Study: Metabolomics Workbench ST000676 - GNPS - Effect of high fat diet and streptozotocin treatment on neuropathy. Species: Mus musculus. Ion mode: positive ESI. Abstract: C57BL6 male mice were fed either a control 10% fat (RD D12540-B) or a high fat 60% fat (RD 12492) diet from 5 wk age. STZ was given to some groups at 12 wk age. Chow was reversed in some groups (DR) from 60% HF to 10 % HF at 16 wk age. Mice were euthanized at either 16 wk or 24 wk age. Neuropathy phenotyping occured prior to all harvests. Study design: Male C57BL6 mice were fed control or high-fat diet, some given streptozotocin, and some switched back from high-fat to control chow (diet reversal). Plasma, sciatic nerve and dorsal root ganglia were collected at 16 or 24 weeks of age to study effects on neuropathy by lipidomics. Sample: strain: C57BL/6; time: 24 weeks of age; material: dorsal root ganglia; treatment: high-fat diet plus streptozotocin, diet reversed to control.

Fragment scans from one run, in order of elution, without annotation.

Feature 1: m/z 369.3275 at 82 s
171.1154, 135
183.1172, 34
255.2087, 151
284.2372, 416
312.2694, 387
369.3269, 999

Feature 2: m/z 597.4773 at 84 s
88.1111, 33
184.0786, 22
284.2387, 33
285.2326, 20
291.2800, 12
292.1999, 257
301.1471, 16
317.1023, 13
317.1263, 11
319.1194, 40
454.2999, 76
493.2852, 12
510.3556, 90
510.3873, 26
517.3557, 12
535.2711, 33
537.2706, 12
597.4747, 999

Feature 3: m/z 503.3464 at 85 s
270.2332, 74
287.2004, 51
288.2420, 50
292.2347, 90
321.1843, 101
331.2910, 51
339.1924, 55
360.2120, 104
361.2744, 119
362.2764, 999
391.2574, 48
409.2877, 45
427.2842, 155
467.3481, 218
485.2890, 330
486.3497, 359

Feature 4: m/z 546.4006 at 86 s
133.0868, 50
184.0731, 999
247.2057, 50
291.2318, 91
403.2385, 119
459.2460, 41
485.2065, 43
528.3435, 74
529.3757, 547

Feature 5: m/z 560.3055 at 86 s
59.0634, 250
71.0629, 16
71.0695, 27
103.0350, 19
133.0894, 11
281.2945, 24
282.2760, 24
500.3053, 32
501.2103, 47
501.2686, 32
502.2835, 11
502.3048, 86
502.3784, 32
525.2801, 22
543.3187, 134
543.3508, 56
560.2993, 999

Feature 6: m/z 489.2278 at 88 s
59.0623, 32
105.0694, 303
119.0483, 80
185.1031, 28
209.1341, 22
249.1100, 57
255.1439, 33
293.0998, 35
369.1629, 79
369.1800, 30
369.1977, 20
383.1432, 50
392.3481, 97
409.3689, 21
489.2256, 999

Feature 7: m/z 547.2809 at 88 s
59.0636, 146
124.9973, 23
165.0892, 33
177.1059, 18
184.0726, 405
185.0761, 86
247.2019, 23
248.2038, 23
291.2301, 36
292.2357, 53
383.1513, 21
403.2465, 18
404.2315, 30
404.2495, 18
528.3536, 33
529.3425, 29
529.3740, 45
530.3744, 222
547.2809, 999

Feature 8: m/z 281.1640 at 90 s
121.0297, 51
122.0323, 49
149.0238, 571
150.0265, 738
151.0284, 999
205.0849, 45
206.0885, 118
207.0912, 207
263.2332, 50
281.1671, 275

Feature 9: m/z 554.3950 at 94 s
184.0739, 119
478.3278, 63
496.3393, 999
554.3939, 139

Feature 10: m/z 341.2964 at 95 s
59.0645, 34
107.0473, 85
121.0289, 53
135.0448, 27
135.0806, 183
149.0581, 131
152.0624, 31
153.0655, 53
163.0733, 35
163.1114, 581
173.0960, 54
177.1248, 46
184.1104, 383
191.1050, 48
198.1207, 49
212.1390, 243
219.1372, 464
268.2063, 255
291.2262, 28
323.1977, 36
324.2680, 48
341.2957, 999

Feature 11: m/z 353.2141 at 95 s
74.1006, 32
107.0494, 38
121.0278, 82
127.0867, 30
135.0794, 65
147.0805, 39
149.0588, 200
149.0931, 52
161.0992, 49
175.1116, 59
189.1227, 65
199.0777, 26
203.1400, 65
231.1395, 40
255.1398, 89
283.1349, 25
293.1789, 212
335.1997, 61
335.2453, 34
335.2978, 68
336.2945, 29
353.2096, 999

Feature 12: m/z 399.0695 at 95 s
59.0612, 79
256.9629, 42
296.2955, 999
299.1749, 115
317.1147, 45
338.9710, 55

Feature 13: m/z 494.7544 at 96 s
85.0342, 122
133.0845, 153
184.0704, 541
214.2577, 681
216.2653, 879
308.1205, 117
353.2596, 999
353.2829, 811
374.9422, 257
459.3712, 285
462.3178, 143

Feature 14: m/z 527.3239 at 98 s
59.0634, 21
134.0912, 20
135.0786, 80
149.0948, 24
163.1102, 28
163.1530, 28
173.1286, 23
184.0675, 30
191.1412, 457
342.3045, 43
367.1816, 33
398.1760, 92
454.2400, 89
468.3023, 21
483.1749, 57
510.3012, 114
510.4060, 97
527.3204, 999

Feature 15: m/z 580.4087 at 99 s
184.0725, 262
301.1407, 114
302.1442, 100
522.3544, 999
580.4079, 184

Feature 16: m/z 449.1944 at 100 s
59.0635, 39
367.1919, 45
389.1832, 77
389.2697, 52
390.2700, 427
413.3091, 17
449.1982, 999

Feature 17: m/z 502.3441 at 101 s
104.1071, 41
120.9665, 70
161.0190, 25
164.0098, 135
313.2798, 43
339.2907, 429
359.2126, 34
361.2734, 62
399.2471, 27
405.3593, 62
443.2752, 375
459.2484, 621
485.3548, 30
502.3475, 999

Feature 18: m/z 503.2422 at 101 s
59.0645, 42
105.0706, 190
119.0526, 33
119.0875, 195
120.9659, 33
164.0080, 127
339.2867, 111
340.2978, 454
361.2693, 46
362.2604, 34
362.2859, 46
383.1640, 47
400.2498, 108
406.3564, 48
406.3785, 36
443.2793, 51
444.2761, 504
459.2732, 39
460.2523, 625
485.2639, 106
501.7325, 54
503.2461, 999

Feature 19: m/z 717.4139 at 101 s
389.1892, 136
418.3485, 63
544.3226, 8
544.3477, 48
658.3406, 53
717.4189, 999

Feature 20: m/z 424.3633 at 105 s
89.0590, 43
133.0856, 78
155.0091, 318
239.1500, 186
253.2500, 100
407.2570, 999
407.3350, 371

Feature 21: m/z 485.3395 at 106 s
59.0629, 158
149.0662, 58
215.1025, 173
339.2838, 44
342.2867, 66
343.1987, 66
344.2682, 132
344.2840, 132
355.2444, 67
424.2500, 243
425.1953, 999
426.2029, 73
427.3576, 73
441.1947, 99
441.2436, 124
442.2401, 261
442.2757, 149

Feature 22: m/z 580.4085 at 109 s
184.0722, 105
301.1423, 49
302.1455, 47
504.3450, 56
522.3564, 999
580.4108, 167

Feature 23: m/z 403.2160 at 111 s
283.2651, 40
284.2683, 119
343.1961, 999
344.1996, 55
403.2157, 87

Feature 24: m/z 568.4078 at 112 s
184.0738, 249
510.3559, 999
568.4075, 201

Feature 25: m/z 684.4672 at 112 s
184.0731, 120
510.3563, 981
684.4652, 999

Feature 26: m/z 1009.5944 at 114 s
339.2890, 17
389.3108, 15
441.2479, 17
459.2364, 32
459.2525, 19
480.3021, 19
487.2342, 15
492.3472, 129
493.3465, 116
502.2912, 339
511.3599, 18
530.2876, 347
532.3209, 15
1009.5923, 999

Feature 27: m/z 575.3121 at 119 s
58.9082, 11
59.0639, 90
149.0237, 122
149.0335, 41
150.0310, 35
206.0913, 78
279.1602, 146
279.1775, 20
280.1587, 176
280.1767, 36
296.1968, 16
297.2361, 94
493.3309, 11
575.3134, 999

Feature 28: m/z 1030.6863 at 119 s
104.1061, 8
492.3492, 10
510.3574, 76
532.3392, 43
533.3388, 11
548.3102, 8
776.0150, 12
816.6138, 11
938.5801, 13
1019.6970, 164
1019.7806, 9
1020.7108, 33
1027.3826, 8
1030.6895, 999

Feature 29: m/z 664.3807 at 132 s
129.0582, 59
265.1043, 52
295.1154, 61
399.1878, 47
496.2556, 37
496.2745, 62
517.2280, 80
527.2839, 51
535.2119, 55
535.2385, 117
549.4985, 41
608.3931, 51
647.3559, 871
664.3873, 999

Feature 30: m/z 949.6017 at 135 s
443.2554, 160
486.2954, 999
829.6452, 49
949.6000, 964

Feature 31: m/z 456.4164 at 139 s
59.0632, 157
295.1948, 907
355.2174, 291
380.3481, 78
396.2399, 59
398.3652, 570
456.4140, 999

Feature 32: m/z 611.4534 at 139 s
104.1076, 47
149.0225, 42
184.0729, 143
242.2838, 72
243.2809, 45
295.1951, 337
333.2599, 60
333.2912, 53
355.2247, 54
356.0679, 123
506.3527, 78
524.3649, 999
524.4162, 53
551.1484, 41
551.1785, 68
551.2751, 68
551.3000, 81
551.4335, 499
593.3518, 56
611.4531, 297

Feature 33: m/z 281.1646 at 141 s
149.0237, 572
150.0274, 813
151.0284, 999
205.0860, 47
206.0884, 47
207.0923, 162
281.1655, 274

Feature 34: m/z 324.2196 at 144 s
79.0553, 52
97.0693, 64
121.0338, 43
121.0970, 43
138.0273, 61
145.1035, 63
149.0220, 999
155.0487, 49
205.0862, 234
279.1599, 923
282.1594, 66
289.1524, 44
296.2863, 90
306.2167, 46
306.2820, 69
307.2625, 355

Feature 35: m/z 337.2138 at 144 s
59.0628, 999
279.0940, 40
337.2179, 862

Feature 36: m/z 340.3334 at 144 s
59.0630, 999
114.9666, 43
263.1836, 49
266.2791, 99
282.2809, 939
282.3042, 94
294.2738, 52
322.1942, 218
322.2191, 164
322.2761, 164
322.3450, 118
323.2092, 164
323.2544, 82
323.2860, 73
323.3031, 46

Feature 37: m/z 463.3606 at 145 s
88.1119, 53
184.0719, 52
301.1521, 41
403.2123, 999
404.2232, 55

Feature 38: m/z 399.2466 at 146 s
59.0620, 64
81.0715, 51
174.1369, 56
199.0735, 80
272.2433, 114
289.2545, 58
290.2597, 316
299.1583, 59
317.1141, 174
321.2103, 71
338.9757, 55
346.3213, 55
353.3248, 40
364.2955, 146
364.3265, 116
381.2955, 41
381.3249, 66
381.3495, 134
381.3836, 108
382.3040, 454
382.3275, 224
399.2455, 999

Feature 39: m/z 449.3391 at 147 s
59.0632, 999
121.1038, 45
137.1318, 64
140.1448, 64
149.0611, 83
201.1241, 64
221.1496, 40
255.1775, 44
285.2173, 69
324.3331, 74
329.1957, 148
345.2347, 126
346.3029, 127
367.2392, 104
389.2300, 304
389.2524, 90
414.2866, 55
414.3513, 83
431.2310, 113
431.3583, 141
432.2941, 85
432.3455, 142

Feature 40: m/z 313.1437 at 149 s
91.0553, 741
121.0307, 42
149.0234, 999
205.0880, 316
239.0701, 47
257.1567, 44
281.2444, 101
295.2761, 49
313.1453, 516

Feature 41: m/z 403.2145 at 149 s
321.2116, 871
343.2014, 143
361.2019, 44
362.2330, 129
403.2151, 999

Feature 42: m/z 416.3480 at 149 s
59.0633, 245
88.1152, 36
115.0743, 22
119.0825, 23
123.0846, 17
171.1379, 27
191.1456, 73
283.1814, 17
307.2665, 27
333.1842, 38
339.2239, 29
356.2417, 59
358.3555, 15
375.2239, 20
381.2450, 30
381.2608, 40
381.3285, 66
381.3607, 30
399.2489, 21
399.3191, 139
399.3526, 31
416.3473, 999

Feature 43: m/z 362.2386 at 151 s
295.2340, 62
309.2354, 40
321.2122, 999
327.2502, 88
345.2585, 43
362.2433, 55

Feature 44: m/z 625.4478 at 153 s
59.0628, 56
268.2974, 16
296.9301, 17
301.1529, 25
343.1924, 23
346.2782, 14
347.2871, 70
347.2975, 18
356.3987, 18
436.3050, 25
437.3087, 56
463.2179, 21
464.3030, 21
502.4632, 16
505.3036, 22
521.2404, 22
527.2811, 17
527.4020, 67
549.3710, 11
565.1974, 12
589.5846, 24
625.4452, 999

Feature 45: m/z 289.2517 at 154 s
107.0493, 475
135.0804, 685
163.1105, 999
177.1268, 63
205.1578, 146
233.1930, 49
254.2269, 52
289.2550, 498

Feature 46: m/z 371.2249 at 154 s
59.0622, 136
60.0796, 14
88.1156, 19
102.1283, 202
111.0409, 12
129.0563, 40
135.1128, 9
140.0094, 17
227.1241, 17
244.9158, 23
270.2698, 82
270.2820, 174
297.2145, 13
326.3017, 128
335.3307, 27
353.3102, 21
353.3476, 90
353.3706, 35
354.3151, 14
354.3440, 34
371.2251, 999

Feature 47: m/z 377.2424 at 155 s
98.9825, 76
135.0744, 44
172.1208, 67
214.9450, 74
217.0504, 281
217.0703, 56
235.0674, 107
256.9668, 999
261.0412, 509
295.2031, 196
320.1740, 45
321.1774, 46
334.1738, 93
336.1738, 171
336.1906, 309
342.1967, 94
342.3024, 70

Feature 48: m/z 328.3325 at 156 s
59.0636, 999
270.2796, 161
280.3020, 68
292.3040, 51
310.3121, 662
310.3452, 46
311.2974, 83
328.3321, 946

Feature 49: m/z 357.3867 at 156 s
88.1127, 999
270.2796, 163
339.3445, 64
339.3834, 173
357.3877, 609

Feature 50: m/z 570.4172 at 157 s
251.7391, 48
292.2739, 64
300.3217, 44
301.1389, 999

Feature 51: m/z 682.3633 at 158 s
175.1139, 22
186.0750, 10
413.2766, 54
497.2814, 32
497.4104, 48
502.4677, 22
552.3306, 6
581.2378, 114
609.4028, 12
637.2982, 88
664.4474, 37
665.4214, 22
665.4470, 130
665.4892, 37
682.3611, 999

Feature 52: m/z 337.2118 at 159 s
59.0636, 999
254.1485, 42
279.0918, 59
337.2131, 752

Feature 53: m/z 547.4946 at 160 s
88.1110, 68
268.2994, 67
269.3041, 85
292.2082, 80
305.1388, 54
460.3876, 602
487.1533, 38
509.3698, 31
530.3738, 47
530.4019, 31
547.4910, 999

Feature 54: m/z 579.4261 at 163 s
301.1406, 999
579.4261, 124

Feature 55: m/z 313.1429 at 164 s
91.0549, 736
149.0225, 999
205.0838, 315
268.2713, 67
295.3080, 51
313.1471, 502

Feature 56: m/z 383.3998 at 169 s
81.0712, 43
88.1123, 455
296.2933, 111
301.1409, 999
365.3340, 45
383.4025, 473

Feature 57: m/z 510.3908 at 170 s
104.1074, 46
167.9791, 27
184.0723, 77
449.2393, 166
467.2580, 12
492.3435, 29
493.4081, 15
510.3864, 999

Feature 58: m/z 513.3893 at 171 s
59.0638, 50
71.0841, 26
89.0658, 43
133.0837, 36
177.1092, 31
240.2296, 174
321.1977, 25
327.2023, 84
328.2172, 57
384.2314, 41
392.7477, 21
415.2424, 21
452.2524, 47
453.1953, 72
453.2093, 58
453.2397, 22
459.2905, 45
477.2473, 159
496.3516, 54
496.4007, 62
504.8730, 240
513.3889, 999

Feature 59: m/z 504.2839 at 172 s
140.1439, 20
141.1459, 13
161.9643, 22
256.2989, 19
256.3156, 14
308.7912, 20
341.3066, 17
364.8518, 132
365.3189, 20
365.3595, 64
391.3369, 18
392.3259, 20
443.2239, 314
469.3594, 26
477.4360, 47
504.2815, 999

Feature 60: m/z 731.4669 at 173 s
714.3996, 40
722.9600, 829
723.4534, 34
731.4680, 999

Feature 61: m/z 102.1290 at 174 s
60.0474, 999
60.0832, 198
102.1283, 747

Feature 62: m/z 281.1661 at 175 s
122.0311, 46
149.0237, 486
150.0263, 642
151.0274, 999
206.0903, 66
207.0903, 131
281.1631, 169

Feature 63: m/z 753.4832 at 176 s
256.3015, 53
291.2320, 85
673.3818, 48
681.8897, 52
691.2426, 39
744.9689, 963
753.4814, 999
